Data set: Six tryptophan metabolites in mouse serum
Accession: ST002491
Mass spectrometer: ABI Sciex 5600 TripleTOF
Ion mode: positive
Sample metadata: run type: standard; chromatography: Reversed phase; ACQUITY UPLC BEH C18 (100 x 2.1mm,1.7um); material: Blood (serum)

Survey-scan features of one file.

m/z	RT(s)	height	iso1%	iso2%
794.062	958	9.6e2	-	-
99.968	958	8.5e2	-	-
791.570	958	8.4e2	-	-
505.351	961	9.9e2	-	-
408.753	964	1.1e3	-	-
795.069	964	9.6e2	-	-
424.273	964	9.2e2	-	-
338.173	964	6.8e2	-	-
886.512	966	1.1e3	-	-
908.505	966	1.1e3	-	-
806.049	966	8.3e2	-	-
838.574	966	6.3e2	-	-
720.553	969	1.0e3	-	-
753.564	969	9.9e2	-	-
726.545	971	1.3e3	-	-
397.181	971	9.8e2	-	-
664.453	971	8.5e2	-	-
184.984	971	5.6e2	-	-
184.072	974	1.1e3	-	-
577.516	974	1.1e3	-	-
871.886	974	9.1e2	-	-
827.544	974	7.1e2	-	-
745.586	976	1.3e3	-	-
243.884	976	9.7e2	-	-
817.834	976	7.2e2	-	-
718.534	979	1.1e3	-	-
852.588	979	9.7e2	-	-
767.533	979	8.2e2	-	-
341.176	979	6.1e2	-	-
228.193	979	4.8e2	-	-
859.603	982	1.0e3	-	-
894.602	982	1.0e3	-	-
751.553	982	6.5e2	-	-
757.558	984	1.1e3	-	-
844.584	984	9.9e2	-	-
742.439	984	7.4e2	-	-
906.493	987	8.1e2	-	-
840.288	989	1.2e3	-	-
897.104	989	1.0e3	-	-
719.585	989	9.9e2	-	-
837.549	989	8.2e2	-	-
371.317	989	7.4e2	-	-
862.501	989	6.0e2	-	-
78.999	989	4.5e2	-	-
808.004	992	1.2e3	-	-
788.545	992	9.2e2	-	-
748.617	992	8.4e2	-	-
167.069	992	4.6e2	-	-
601.512	992	3.5e2	-	-
807.074	995	7.7e2	-	-
786.077	997	1.2e3	-	-
408.748	997	1.2e3	-	-
876.513	997	1.1e3	-	-
721.581	997	1.1e3	-	-
819.561	997	1.0e3	-	-
817.050	997	1.0e3	-	-
384.323	997	9.8e2	-	-
871.870	1000	1.2e3	-	-
339.163	1000	1.1e3	-	-
820.867	1000	9.7e2	-	-
404.787	1000	8.6e2	-	-
508.364	1000	8.0e2	-	-
892.593	1000	6.9e2	-	-
810.715	1002	1.2e3	-	-
815.001	1002	9.0e2	-	-
406.837	1002	7.4e2	-	-
420.261	1002	5.5e2	-	-
526.432	1005	1.3e3	-	-
817.061	1005	1.3e3	-	-
400.270	1005	8.7e2	-	-
510.435	1005	8.4e2	-	-
505.348	1008	1.1e3	-	-
619.436	1008	9.3e2	-	-
864.519	1008	7.5e2	-	-
99.966	1008	3.4e2	-	-
421.352	1010	1.3e3	-	-
865.522	1010	1.2e3	-	-
803.045	1010	6.0e2	-	-
840.068	1013	1.1e3	-	-
800.608	1013	1.1e3	-	-
813.044	1013	1.1e3	-	-
888.508	1013	1.1e3	-	-
421.264	1013	9.8e2	-	-
908.503	1013	8.4e2	-	-
753.561	1013	8.1e2	-	-
807.036	1013	7.0e2	-	-
416.250	1013	4.7e2	-	-
890.532	1015	1.3e3	-	-
785.522	1015	1.1e3	-	-
815.617	1015	1.0e3	-	-
798.079	1015	1.0e3	-	-
423.765	1015	1.0e3	-	-
377.325	1015	9.7e2	-	-
818.049	1015	7.2e2	-	-
721.601	1015	6.7e2	-	-
250.177	1015	4.8e2	-	-
889.528	1018	1.0e3	-	-
184.984	1018	6.8e2	-	-
839.617	1021	5.9e2	-	-
862.631	1023	9.2e2	-	-
862.507	1023	7.7e2	-	-
423.261	1026	1.3e3	-	-
842.978	1026	9.3e2	-	-
363.183	1026	6.7e2	-	-
815.799	1026	3.5e2	-	-
795.614	1028	1.1e3	-	-
445.762	1028	9.8e2	-	-
338.341	1028	9.8e2	-	-
228.195	1028	6.5e2	-	-
887.523	1031	9.0e2	-	-
842.578	1031	8.8e2	-	-
830.072	1033	1.3e3	-	-
906.488	1033	9.8e2	-	-
855.031	1033	8.5e2	-	-
416.787	1033	7.3e2	-	-
339.180	1036	1.3e3	-	-
808.997	1036	1.2e3	-	-
820.874	1036	1.2e3	-	-
577.518	1036	1.2e3	-	-
861.627	1036	1.1e3	-	-
433.260	1039	1.2e3	-	-
833.078	1039	1.2e3	-	-
126.961	1039	9.3e2	-	-
445.768	1039	6.5e2	-	-
85.940	1039	4.2e2	-	-
826.605	1041	9.7e2	-	-
788.677	1041	8.6e2	-	-
815.007	1041	8.3e2	-	-
508.369	1041	7.3e2	-	-
69.993	1041	3.8e2	-	-
841.566	1044	1.2e3	-	-
804.577	1044	8.6e2	-	-
384.324	1044	8.4e2	-	-
98.960	1044	6.2e2	-	-
492.340	1044	4.5e2	-	-
850.556	1046	1.2e3	-	-
408.254	1046	9.6e2	-	-
817.845	1046	8.8e2	-	-
432.266	1046	8.2e2	-	-
341.305	1046	3.8e2	-	-
875.516	1049	1.1e3	-	-
365.177	1052	9.1e2	-	-
404.280	1052	4.8e2	-	-
838.569	1054	1.3e3	-	-
886.510	1054	1.1e3	-	-
443.330	1054	6.9e2	-	-
309.129	1057	1.3e3	-	-
851.557	1057	1.1e3	-	-
143.957	1057	8.9e2	-	-
408.747	1057	3.8e2	-	-
822.634	1059	1.0e3	-	-
776.617	1059	8.8e2	-	-
406.840	1059	8.0e2	-	-
810.698	1062	1.1e3	-	-
404.786	1062	9.9e2	-	-
850.596	1062	9.0e2	-	-
840.943	1062	8.4e2	-	-
425.779	1062	7.1e2	-	-
795.617	1065	1.1e3	-	-
99.968	1065	3.6e2	-	-
353.155	1067	1.1e3	-	-
399.306	1067	6.3e2	-	-
213.109	1067	4.2e2	-	-
505.347	1070	8.5e2	-	-
863.632	1070	7.6e2	-	-
873.547	1070	7.1e2	-	-
217.106	1070	4.6e2	-	-
835.656	1072	1.1e3	-	-
719.571	1072	8.3e2	-	-
195.102	1072	5.4e2	-	-
85.940	1072	5.2e2	-	-
854.624	1075	1.3e3	-	-
829.066	1075	1.2e3	-	-
799.094	1075	1.1e3	-	-
800.586	1075	1.1e3	-	-
803.556	1075	8.1e2	-	-
900.564	1077	1.2e3	-	-
770.562	1077	1.2e3	-	-
721.599	1077	1.2e3	-	-
411.765	1077	1.1e3	-	-
775.542	1077	8.1e2	-	-
813.542	1080	1.0e3	-	-
789.539	1080	6.6e2	-	-
417.292	1080	5.1e2	-	-
136.111	1080	3.7e2	-	-
479.328	1083	1.1e3	-	-
861.619	1083	1.1e3	-	-
864.518	1083	6.8e2	-	-
108.080	1083	5.3e2	-	-
97.999	1083	3.5e2	-	-
100.956	1083	2.9e2	-	-
742.433	1085	1.2e3	-	-
420.259	1085	1.1e3	-	-
814.694	1085	1.1e3	176	-
69.992	1085	5.2e2	-	-
801.548	1088	1.3e3	-	-
795.068	1088	1.2e3	-	-
313.274	1088	1.2e3	-	-
829.579	1088	1.0e3	-	-
805.064	1088	8.7e2	-	-
